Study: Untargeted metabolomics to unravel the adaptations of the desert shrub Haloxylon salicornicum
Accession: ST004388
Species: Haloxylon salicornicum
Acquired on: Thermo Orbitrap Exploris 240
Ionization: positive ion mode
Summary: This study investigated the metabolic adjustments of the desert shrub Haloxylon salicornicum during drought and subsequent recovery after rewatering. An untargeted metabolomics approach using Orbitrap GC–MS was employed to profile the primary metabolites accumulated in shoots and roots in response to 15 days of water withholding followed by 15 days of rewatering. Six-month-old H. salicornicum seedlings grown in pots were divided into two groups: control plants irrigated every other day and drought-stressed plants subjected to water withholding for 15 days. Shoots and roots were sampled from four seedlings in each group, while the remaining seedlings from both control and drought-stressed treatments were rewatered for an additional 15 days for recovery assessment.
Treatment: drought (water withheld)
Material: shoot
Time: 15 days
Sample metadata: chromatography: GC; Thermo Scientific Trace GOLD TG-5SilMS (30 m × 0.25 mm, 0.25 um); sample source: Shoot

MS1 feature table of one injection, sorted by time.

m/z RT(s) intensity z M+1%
131.035 854 1.7e7 - -
73.052 854 9.7e6 - -
167.056 854 4.1e7 - -
151.042 854 3.5e7 - -
169.034 854 1.2e7 1 12
451.212 854 1.0e7 - -
61.011 856 4.2e7 - -
320.153 856 1.9e7 1 30
163.097 856 1.8e7 1 11
206.120 856 1.7e7 - -
132.029 856 1.1e7 - -
59.031 856 3.0e7 - -
118.032 856 2.7e7 - -
213.088 856 1.8e7 - -
187.048 856 1.8e7 - -
158.045 856 1.8e7 - -
162.077 856 1.3e7 - -
91.057 856 7.4e7 - -
303.138 856 3.5e7 1 26
148.061 856 1.0e7 - -
203.080 856 6.3e7 - -
43.000 856 2.2e7 - -
241.083 856 2.1e7 - -
188.056 856 1.7e7 - -
130.032 856 1.5e7 - -
88.058 856 1.2e7 - -
214.072 856 1.2e7 - -
129.061 856 3.6e7 - -
220.100 856 1.7e7 - -
216.087 856 1.2e7 - -
61.011 856 4.3e7 - -
219.110 857 5.3e7 - -
59.031 857 2.5e7 - -
74.046 857 6.8e7 - -
61.011 857 4.6e7 - -
100.021 857 1.8e7 - -
74.042 857 1.2e7 - -
202.072 857 9.8e6 - -
59.031 857 3.3e7 - -
203.116 857 2.6e7 - -
133.050 857 1.0e7 - -
59.031 858 1.7e7 - -
91.057 858 4.3e7 - -
292.134 859 1.6e7 1 29
59.031 859 3.1e7 - -
102.073 859 9.6e6 - -
56.050 859 1.7e7 - -
72.039 859 2.0e7 - -
43.000 859 1.8e7 - -
75.044 860 4.5e7 1 4
83.060 860 1.9e7 - -
75.044 860 5.0e7 - -
72.039 860 2.5e7 - -
114.074 860 4.2e7 - -
142.068 860 3.6e7 - -
128.053 860 3.5e7 - -
74.042 860 2.4e7 - -
98.042 860 1.5e7 - -
348.166 860 1.1e7 - -
172.061 860 2.1e7 - -
257.116 860 9.4e6 - -
46.995 860 4.4e7 - -
151.042 860 3.1e7 - -
83.060 860 2.3e7 - -
230.103 860 1.8e7 - -
93.037 860 1.3e7 - -
229.119 860 6.8e7 1 17
130.068 860 6.6e7 - -
61.011 860 6.0e7 - -
112.058 860 6.0e7 1 7
100.058 860 5.8e7 - -
347.164 860 4.0e7 - -
74.042 860 2.5e7 - -
43.000 860 2.4e7 - -
56.050 860 2.3e7 - -
126.074 860 9.9e6 - -
167.056 860 3.8e7 - -
301.159 860 2.8e7 1 27
273.145 860 2.1e7 1 23
145.092 860 1.8e7 - -
131.035 860 1.7e7 - -
76.026 860 1.6e7 - -
92.053 860 1.4e7 - -
232.119 860 1.4e7 - -
133.050 860 1.1e7 - -
77.023 860 1.1e7 - -
151.024 860 6.4e7 - -
203.116 860 6.4e7 1 15
245.150 860 5.7e7 1 17
59.031 860 5.4e7 1 3
140.053 860 3.3e7 - -
188.092 860 2.8e7 1 12
129.061 860 1.3e7 1 14
214.072 860 9.9e6 - -
131.076 860 3.8e7 - -
150.045 860 3.3e7 - -
115.045 860 2.1e7 - -
58.023 860 1.2e7 - -
132.030 860 1.1e7 - -
213.088 860 1.1e7 - -
157.080 860 2.9e7 - -
133.014 860 2.8e7 - -
227.140 860 1.5e7 - -
62.990 860 1.0e7 - -
148.061 860 1.0e7 - -
57.070 861 1.0e7 - -
57.070 861 1.1e7 - -
189.076 862 1.8e7 - -
59.031 862 1.2e7 - -
292.135 862 6.1e7 1 24
217.108 862 4.4e7 1 14
129.037 862 1.7e7 - -
117.037 862 1.7e7 - -
103.058 862 1.5e7 - -
75.044 862 1.4e7 - -
143.053 862 1.2e7 - -
305.142 862 1.1e7 1 30
61.011 862 9.8e6 - -
89.042 863 9.6e6 1 4
45.016 863 2.1e7 1 1
59.031 863 1.1e7 - -
84.045 864 1.0e7 - -
59.031 864 9.7e6 - -
299.072 864 1.6e7 1 22
172.097 864 1.2e7 - -
45.016 865 1.1e7 - -
117.037 865 1.0e7 - -
128.089 866 1.3e7 1 5
45.016 869 1.6e7 - -
421.189 869 2.0e7 - -
422.186 869 1.0e7 1 27
61.011 869 9.6e6 - -
420.188 869 5.4e7 - -
74.046 869 1.0e7 1 5
312.109 869 2.3e7 1 23
194.063 869 1.0e7 1 8
237.082 869 9.7e6 1 19
212.074 869 1.3e7 - -
209.087 869 1.0e7 - -
43.055 877 2.7e7 1 4
45.016 878 1.5e7 - -
41.039 878 4.0e7 - -
91.057 878 1.5e7 - -
74.046 878 1.4e7 - -
117.073 878 3.9e7 1 5
45.016 878 1.6e7 - -
217.108 878 1.2e7 1 11
292.134 878 3.2e7 1 25
147.066 878 2.2e7 - -
83.086 878 2.0e7 1 7
143.052 878 1.8e7 - -
305.142 878 1.1e7 1 27
85.101 878 4.9e7 1 7
333.137 878 4.3e7 1 28
67.054 878 1.7e7 1 6
97.101 878 1.6e7 1 8
55.054 878 5.4e7 1 4
41.039 878 5.0e7 1 4
69.070 878 3.7e7 1 6
70.078 878 2.0e7 1 8
56.062 878 2.2e7 1 8
39.023 878 1.0e7 - -
217.108 883 1.2e7 - -
204.100 885 1.7e7 1 10
75.044 885 1.5e7 - -
174.113 885 3.4e7 - -
91.057 886 3.7e7 - -
75.044 886 2.9e7 - -
59.032 886 1.9e7 - -
100.058 886 9.8e6 - -
59.031 886 2.0e7 - -
68.997 886 1.4e7 - -
75.044 886 3.4e7 - -
133.014 886 2.9e7 - -
131.034 886 2.0e7 - -
217.071 886 1.8e7 1 15
149.061 886 1.7e7 - -
77.005 886 1.2e7 - -
72.039 886 1.7e7 - -
465.162 886 1.5e7 - -
99.026 886 9.7e6 - -
231.087 886 1.9e7 - -
225.043 886 9.4e6 - -
363.148 886 2.6e7 - -
68.997 887 1.5e7 - -
151.042 887 5.1e7 - -
376.113 887 3.4e7 - -
75.044 887 3.3e7 - -
141.037 887 1.1e7 - -
239.095 887 2.5e7 - -
67.018 887 6.5e7 1 6
72.039 887 1.8e7 - -
221.085 887 5.0e7 - -
305.142 887 3.0e7 - -
148.065 887 1.5e7 - -
215.056 888 1.4e7 - -
150.045 888 7.2e7 1 7
143.052 888 4.1e7 - -
74.050 888 3.4e7 - -
303.127 888 2.8e7 1 28
